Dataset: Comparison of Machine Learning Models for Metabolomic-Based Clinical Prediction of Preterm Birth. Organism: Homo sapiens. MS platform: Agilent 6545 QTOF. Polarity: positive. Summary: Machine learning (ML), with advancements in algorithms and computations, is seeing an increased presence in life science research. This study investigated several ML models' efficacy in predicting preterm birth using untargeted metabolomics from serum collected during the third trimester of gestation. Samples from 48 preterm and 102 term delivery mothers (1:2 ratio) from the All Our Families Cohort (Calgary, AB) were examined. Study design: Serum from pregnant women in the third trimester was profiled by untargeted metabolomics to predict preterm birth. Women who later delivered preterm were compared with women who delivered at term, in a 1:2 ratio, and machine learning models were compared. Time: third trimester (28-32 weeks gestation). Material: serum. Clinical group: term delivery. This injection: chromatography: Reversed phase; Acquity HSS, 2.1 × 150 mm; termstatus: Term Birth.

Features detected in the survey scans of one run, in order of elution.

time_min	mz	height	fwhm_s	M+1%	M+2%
3.28	944.356	7.0e2	3	-	-
3.28	257.099	1.5e3	5	-	-
3.28	220.146	1.0e3	4	-	-
3.28	221.092	6.2e2	4	-	-
3.28	277.123	5.2e2	11	-	-
3.29	244.129	1.9e3	3	-	-
3.29	303.140	1.4e3	6	-	-
3.29	185.115	1.1e3	5	-	-
3.29	332.206	3.5e3	3	14	-
3.30	250.105	5.7e2	5	-	-
3.30	222.112	7.0e2	7	-	-
3.30	104.008	6.6e2	143	-	-
3.31	270.091	1.2e3	4	-	-
3.31	194.079	7.8e2	4	-	-
3.33	197.128	6.0e2	3	-	-
3.33	193.099	1.4e3	7	-	-
3.33	371.120	8.1e2	3	-	-
3.34	181.084	2.3e3	5	-	-
3.34	243.083	2.7e3	5	11	-
3.34	582.298	1.5e3	5	27	-
3.34	225.073	1.1e3	7	-	-
3.35	542.294	3.5e3	2	26	-
3.35	323.157	3.0e3	10	14	-
3.35	182.079	2.0e3	4	-	-
3.35	401.184	1.9e3	4	22	-
3.35	368.152	8.8e2	6	-	-
3.35	248.126	8.4e2	4	-	-
3.35	167.068	7.9e2	4	-	-
3.35	293.090	6.8e2	3	-	-
3.35	121.539	5.9e2	3	-	-
3.35	201.123	5.1e2	4	-	-
3.36	167.997	1.2e3	3	-	-
3.36	109.064	7.3e2	3	-	-
3.36	277.116	7.0e2	5	-	-
3.36	191.029	6.2e2	4	-	-
3.36	57.069	5.6e2	3	-	-
3.36	247.049	2.7e3	4	-	-
3.36	254.138	1.3e3	14	21	-
3.36	145.086	1.1e3	3	-	-
3.36	171.099	9.5e2	3	-	-
3.36	260.149	8.7e2	6	-	-
3.36	351.151	7.6e2	6	-	-
3.36	124.042	6.3e2	4	-	-
3.37	432.209	2.5e3	4	20	-
3.37	349.138	7.1e2	5	-	-
3.37	110.011	6.8e2	7	-	-
3.37	275.083	5.7e2	3	-	-
3.38	367.182	2.2e3	4	18	-
3.38	334.173	1.1e3	4	-	-
3.38	485.357	3.7e3	4	25	-
3.38	215.089	1.2e3	4	-	-
3.38	521.333	8.5e2	3	-	-
3.38	202.108	8.5e2	3	-	-
3.38	425.188	6.2e2	2	-	-
3.39	163.034	1.2e3	4	-	-
3.39	184.097	1.0e3	4	-	-
3.39	395.177	9.0e2	4	-	-
3.39	321.141	2.2e3	3	16	-
3.40	120.081	2.1e3	5	-	-
3.40	178.084	1.9e3	13	-	-
3.40	328.138	7.5e2	3	-	-
3.40	437.311	5.2e2	3	-	-
3.40	225.122	6.3e2	2	-	-
3.40	168.102	5.4e2	5	-	-
3.41	299.159	1.0e3	3	-	-
3.41	245.097	6.3e2	6	-	-
3.41	61.508	5.4e2	95	-	-
3.41	293.147	3.5e3	5	-	-
3.41	187.088	2.1e3	3	-	-
3.41	139.051	2.0e3	3	-	-
3.41	256.175	1.2e3	3	-	-
3.41	202.086	8.1e2	3	-	-
3.42	323.100	1.5e3	3	-	-
3.42	133.051	7.4e2	4	-	-
3.42	294.146	6.8e2	7	-	-
3.43	107.541	9.8e2	3	-	-
3.43	219.054	1.7e3	4	-	-
3.43	87.028	9.7e2	4	-	-
3.43	89.060	6.5e2	4	-	-
3.43	205.045	5.7e2	5	-	-
3.44	227.088	3.4e3	4	14	-
3.44	173.018	1.4e3	4	-	-
3.44	73.065	9.0e2	3	-	-
3.44	104.517	6.8e2	3	-	-
3.44	180.063	6.6e2	6	-	-
3.44	111.044	1.6e3	3	-	-
3.44	181.072	1.1e3	4	-	-
3.44	167.001	1.1e3	4	-	-
3.44	569.291	5.1e2	4	-	-
3.45	117.102	7.9e2	3	-	-
3.45	548.379	5.2e2	9	-	-
3.45	299.109	5.9e2	3	-	-
3.46	542.294	3.2e3	3	24	-
3.46	200.128	1.4e3	4	-	-
3.46	346.173	5.4e2	7	-	-
3.46	441.331	2.2e3	3	23	-
3.46	379.183	8.4e2	6	-	-
3.46	335.091	5.4e2	5	-	-
3.47	297.092	2.6e3	3	-	-
3.47	130.065	1.9e3	5	-	-
3.47	267.133	1.7e3	5	16	-
3.47	249.061	1.5e3	5	-	-
3.47	143.072	1.4e3	4	-	-
3.47	117.057	9.7e2	4	-	-
3.47	91.054	7.7e2	3	-	-
3.47	447.133	5.4e2	2	-	-
3.48	390.199	3.6e3	5	18	-
3.48	394.233	2.7e3	8	20	-
3.48	409.187	1.7e3	3	22	-
3.48	257.099	1.4e3	7	-	-
3.48	160.076	1.1e3	3	-	-
3.48	142.065	1.0e3	4	-	-
3.48	373.191	8.5e2	16	-	-
3.48	302.147	8.5e2	3	-	-
3.48	289.049	8.1e2	4	-	-
3.48	270.094	7.2e2	3	-	-
3.48	115.054	6.6e2	4	-	-
3.48	209.078	1.9e3	4	-	-
3.48	635.324	7.1e2	4	-	-
3.49	229.104	2.9e3	4	-	-
3.49	431.225	2.1e3	3	-	-
3.50	301.125	2.1e3	4	-	-
3.50	515.283	1.8e3	3	24	-
3.50	142.539	5.4e2	5	-	-
3.50	256.116	5.5e2	5	-	-
3.51	219.110	3.0e3	3	13	-
3.51	464.235	1.3e3	5	19	-
3.51	289.125	8.6e2	4	-	-
3.51	269.099	6.2e2	6	-	-
3.51	183.099	2.9e3	4	-	-
3.51	299.114	7.6e2	3	-	-
3.52	262.105	8.6e2	4	-	-
3.52	240.122	2.5e3	3	15	-
3.52	185.114	1.9e3	3	-	-
3.52	113.023	5.4e2	5	-	-
3.54	193.084	2.9e3	4	-	-
3.54	241.104	1.7e3	7	-	-
3.54	281.112	1.6e3	3	-	-
3.54	258.109	1.4e3	4	30	-
3.54	233.063	1.3e3	3	-	-
3.54	167.031	6.0e2	5	-	-
3.54	272.185	5.9e2	4	-	-
3.54	153.091	5.9e2	5	-	-
3.54	102.091	5.7e2	4	-	-
3.54	127.039	5.5e2	7	-	-
3.54	445.241	3.4e3	4	24	-
3.54	237.159	3.0e3	4	14	-
3.54	166.084	2.2e3	4	-	-
3.54	217.098	2.2e3	4	13	-
3.54	189.123	1.0e3	3	-	-
3.55	199.058	7.7e2	7	-	-
3.55	397.305	7.2e2	3	-	-
3.55	331.101	5.9e2	3	-	-
3.55	253.154	5.5e2	3	-	-
3.55	231.170	3.3e3	3	17	-
3.55	506.246	3.1e3	4	20	-
3.55	167.067	1.6e3	4	-	-
3.55	189.014	1.1e3	5	-	-
3.56	271.115	1.9e3	4	-	-
3.56	388.183	5.8e2	4	-	-
3.56	404.214	3.6e3	6	-	-
3.56	319.162	3.2e3	9	16	-
3.56	337.172	1.4e3	4	-	-
3.56	138.091	5.7e2	5	-	-
3.57	197.128	1.4e3	6	-	-
3.57	543.281	1.3e3	3	-	-
3.57	106.027	7.6e2	4	-	-
3.57	327.078	3.1e3	2	12	-
3.57	113.060	3.0e3	4	-	-
3.57	261.064	1.8e3	4	-	-
3.57	226.016	1.5e3	3	-	-
3.57	617.314	1.4e3	12	34	-
3.57	96.520	9.8e2	3	-	-
3.57	126.039	9.2e2	4	-	-
3.57	187.028	8.4e2	3	-	-
3.57	238.107	8.1e2	5	-	-
3.58	131.036	2.2e3	4	-	-
3.58	150.044	2.0e3	3	-	-
3.58	299.079	1.1e3	2	-	-
3.58	193.045	8.9e2	4	-	-
3.58	582.298	8.0e2	3	-	-
3.58	215.023	6.7e2	5	-	-
3.59	261.142	3.6e3	2	12	60
3.59	240.159	1.0e3	3	-	-
3.59	187.096	1.0e3	4	-	-
3.59	273.157	5.5e2	4	-	-
3.59	543.283	1.9e3	4	26	-
3.59	165.138	5.4e2	2	-	-
3.59	177.068	5.2e2	4	-	-
3.60	245.100	2.8e3	4	-	-
3.60	209.128	2.5e3	3	-	-
3.60	103.590	1.9e3	4	-	-
3.60	252.159	1.6e3	4	-	-
3.60	168.100	1.0e3	4	-	-
3.60	56.049	9.9e2	4	-	-
3.60	433.212	8.7e2	6	-	-
3.60	195.149	6.6e2	3	-	-
3.60	148.112	5.7e2	5	-	-
3.60	418.228	3.4e3	9	17	-
3.60	184.169	1.5e3	3	-	-
3.60	200.128	8.2e2	3	-	-
3.60	126.593	6.6e2	4	-	-
3.60	128.106	5.4e2	4	-	-
3.61	410.227	1.5e3	7	26	-
3.61	211.058	8.9e2	4	-	-
3.61	154.084	2.5e3	3	-	-
3.61	132.102	1.7e3	4	-	-
3.62	91.006	5.5e2	2	-	-
3.62	158.118	1.7e3	5	-	-
3.62	182.084	1.5e3	4	-	-
3.63	478.251	2.9e3	5	21	-
3.63	239.089	2.8e3	4	-	-
3.63	259.151	9.0e2	3	-	-
3.63	106.041	5.3e2	6	-	-
3.64	183.063	2.9e3	4	-	-
3.64	374.204	6.2e2	4	-	-
3.64	275.136	9.1e2	12	-	-
3.64	515.282	7.4e2	4	-	-
3.64	316.211	5.6e2	3	-	-
3.65	189.123	1.4e3	3	-	-
3.65	467.176	1.4e3	4	25	-
3.65	88.509	6.4e2	83	-	-
3.65	227.125	5.6e2	7	-	-
3.65	437.225	1.3e3	3	-	-
3.66	244.154	5.4e2	3	-	-
3.66	215.089	2.2e3	4	-	-
3.67	70.012	2.0e3	177	-	-
3.67	185.105	8.1e2	5	-	-
3.67	198.044	5.5e2	4	-	-
3.67	413.215	3.1e3	5	19	-
3.67	171.099	9.9e2	3	-	-
3.67	249.157	5.2e2	3	-	-
3.68	102.091	1.8e3	6	-	-
3.68	234.110	1.5e3	3	-	-
3.68	97.036	7.9e2	3	-	-
3.68	117.549	6.8e2	3	-	-
3.68	198.083	5.6e2	3	-	-
3.68	172.097	6.5e2	3	-	-
3.68	207.063	6.2e2	12	-	-
3.69	268.154	9.1e2	4	-	-
3.69	272.185	8.6e2	4	-	-
3.69	142.976	5.1e2	130	-	-
3.70	158.096	6.2e2	5	-	-
3.70	255.170	3.2e3	3	-	-
3.70	303.141	1.4e3	4	-	-
3.70	184.097	8.2e2	4	-	-
3.71	344.157	1.3e3	3	21	-
3.71	195.099	3.3e3	4	-	-
3.71	287.160	1.4e3	6	30	-
3.71	367.127	5.3e2	3	-	-
3.72	300.201	2.3e3	3	-	-
3.72	283.175	1.9e3	3	-	-
3.72	161.065	1.4e3	3	-	-
3.72	524.197	9.2e2	4	-	-
3.72	238.105	5.8e2	4	-	-
3.72	136.047	1.2e3	4	-	-
3.72	90.022	1.1e3	4	-	-
3.73	122.044	2.9e3	4	-	-
3.73	102.032	8.7e2	3	-	-
3.73	131.551	6.8e2	4	-	-
3.73	160.064	6.8e2	2	-	-
3.73	230.107	6.0e2	2	-	-
3.73	112.075	5.9e2	4	-	-
3.73	225.044	3.4e3	3	9	-
3.73	163.073	3.2e3	4	9	-
3.73	200.164	2.7e3	3	13	-
3.73	110.536	1.9e3	4	-	-
3.73	180.578	1.2e3	3	-	-
3.73	250.069	8.9e2	10	-	-
3.73	114.055	6.8e2	3	-	-
3.73	206.089	6.2e2	2	-	-
3.73	99.080	5.7e2	3	-	-
3.73	127.040	5.6e2	5	-	-
3.73	271.052	5.3e2	7	-	-
3.73	242.033	5.2e2	3	-	-
3.73	105.070	5.1e2	6	-	-
3.74	335.157	2.6e3	3	14	-
3.74	249.070	2.4e3	6	-	-
3.74	130.030	1.5e3	3	-	-
3.74	187.096	1.5e3	7	-	-
3.74	142.544	9.8e2	7	-	-
3.74	142.054	9.5e2	3	-	-
3.74	192.072	7.8e2	2	-	-
3.74	81.018	5.9e2	3	-	-
3.75	169.086	2.1e3	4	-	-
3.75	151.075	1.4e3	5	-	-
3.75	243.054	1.1e3	6	-	-
3.75	273.130	5.5e2	4	-	-
3.76	653.362	2.9e3	4	-	-
3.76	269.063	6.6e2	3	-	-
3.76	252.134	2.5e3	3	-	-
3.76	284.184	8.1e2	4	-	-
3.77	159.113	1.5e3	3	-	-
3.77	352.222	7.7e2	4	-	-
3.77	249.157	6.7e2	3	-	-
3.78	330.178	1.6e3	3	-	-
3.78	245.099	1.5e3	4	-	-
3.78	341.117	1.4e3	3	-	-
3.78	213.073	1.1e3	5	-	-
3.78	314.180	9.2e2	3	-	-
3.78	335.101	8.3e2	5	-	-
3.78	239.139	6.4e2	4	-	-
3.78	226.111	5.5e2	15	-	-
3.79	233.126	2.5e3	3	12	-
3.79	185.079	1.4e3	4	-	-
3.79	168.055	8.3e2	5	-	-
3.80	190.084	2.6e3	3	12	-
3.80	133.538	1.5e3	7	-	-
3.80	446.225	8.5e2	7	-	-
3.80	168.100	9.0e2	4	-	-
3.80	159.050	5.6e2	5	-	-
3.81	617.314	1.5e3	5	30	-
3.81	205.107	1.2e3	6	-	-
3.81	804.433	5.2e2	3	-	-
3.81	171.113	3.4e3	3	9	-
3.81	293.099	2.2e3	5	17	-
3.81	448.240	2.2e3	8	22	-
3.81	221.078	2.1e3	4	11	-
3.81	144.102	1.9e3	4	-	-
3.81	125.107	1.5e3	3	-	-
3.81	556.309	1.3e3	7	-	-
3.81	388.183	9.5e2	5	-	-
3.81	432.209	8.6e2	3	-	-
3.81	344.157	7.6e2	4	-	-
3.82	501.267	1.1e3	18	-	-
3.82	301.211	5.2e2	3	-	-
3.82	589.319	3.6e3	19	27	-
3.82	178.084	2.6e3	3	-	-
3.82	193.084	9.5e2	3	-	-
3.82	464.236	9.4e2	4	70	-
3.82	174.057	8.7e2	3	-	-
3.82	259.115	6.8e2	4	-	-
3.82	205.084	5.8e2	3	-	-
3.82	410.228	5.7e2	4	-	-
3.83	229.104	1.9e3	4	-	-
3.83	102.091	1.7e3	4	-	-
3.83	315.148	1.2e3	4	46	-
3.83	209.114	5.1e2	2	-	-
3.83	271.115	3.0e3	5	-	-
3.83	158.154	1.2e3	3	-	-
3.83	295.129	9.6e2	4	-	-
3.84	529.292	2.0e3	11	-	-
3.84	240.121	7.4e2	3	-	-
3.85	197.078	2.1e3	6	-	-
3.85	169.133	6.7e2	3	-	-
3.85	575.303	5.7e2	10	-	-
3.85	160.053	5.6e2	3	-	-
3.85	146.059	8.2e2	4	-	-
3.85	182.035	7.0e2	3	-	-
3.85	361.172	6.9e2	3	-	-
3.85	328.160	6.8e2	4	-	-
3.85	291.131	5.8e2	5	-	-
3.86	246.170	3.2e3	3	-	-
3.86	483.256	3.3e3	15	27	-
3.86	505.301	1.9e3	11	28	-
3.86	225.073	1.0e3	6	-	-
3.86	294.132	7.1e2	5	-	-
3.86	243.083	5.9e2	7	-	-
3.87	293.186	6.3e2	3	-	-
3.87	490.251	5.7e2	10	-	-
3.88	193.047	2.8e3	5	14	-
3.88	524.283	1.2e3	3	36	-
3.88	171.064	9.9e2	5	-	-
3.88	195.063	9.1e2	3	-	-
3.88	101.949	6.7e2	99	-	-
3.88	284.185	5.1e2	8	-	-
3.89	224.163	9.6e2	4	-	-
3.89	138.091	8.4e2	4	-	-
3.89	299.146	8.7e2	5	-	-
3.90	253.155	3.1e3	4	13	-
3.90	242.175	2.5e3	3	16	-
3.90	118.122	9.8e2	187	-	-
3.90	250.084	7.6e2	6	-	-
3.90	153.052	5.7e2	3	-	-
3.91	181.084	3.2e3	7	-	-
3.92	233.126	1.3e3	5	-	-
3.92	197.128	6.6e2	3	-	-
3.92	194.079	5.2e2	5	-	-
3.92	208.094	1.7e3	3	-	-
3.92	330.178	1.3e3	3	-	-
3.92	252.084	9.3e2	4	-	-
3.93	243.120	1.6e3	11	-	-
3.93	240.159	1.2e3	3	-	-
3.93	437.224	5.7e2	3	-	-
3.93	144.102	3.2e3	4	-	-
3.93	125.060	2.4e3	3	-	-
3.93	125.107	1.7e3	4	-	-
3.93	88.039	1.0e3	4	-	-
3.93	147.042	9.3e2	3	-	-
3.93	191.029	8.8e2	4	-	-
3.93	113.523	5.8e2	4	-	-
3.94	289.125	3.4e3	4	12	-
3.94	122.097	2.9e3	7	-	-
3.94	214.008	1.6e3	4	-	-
3.94	338.193	1.1e3	3	-	-
3.94	521.295	8.4e2	10	42	-
3.94	478.251	1.7e3	8	-	-
3.94	194.117	1.0e3	4	-	-
3.94	280.124	5.3e2	9	-	-
3.95	239.126	3.0e3	4	14	-
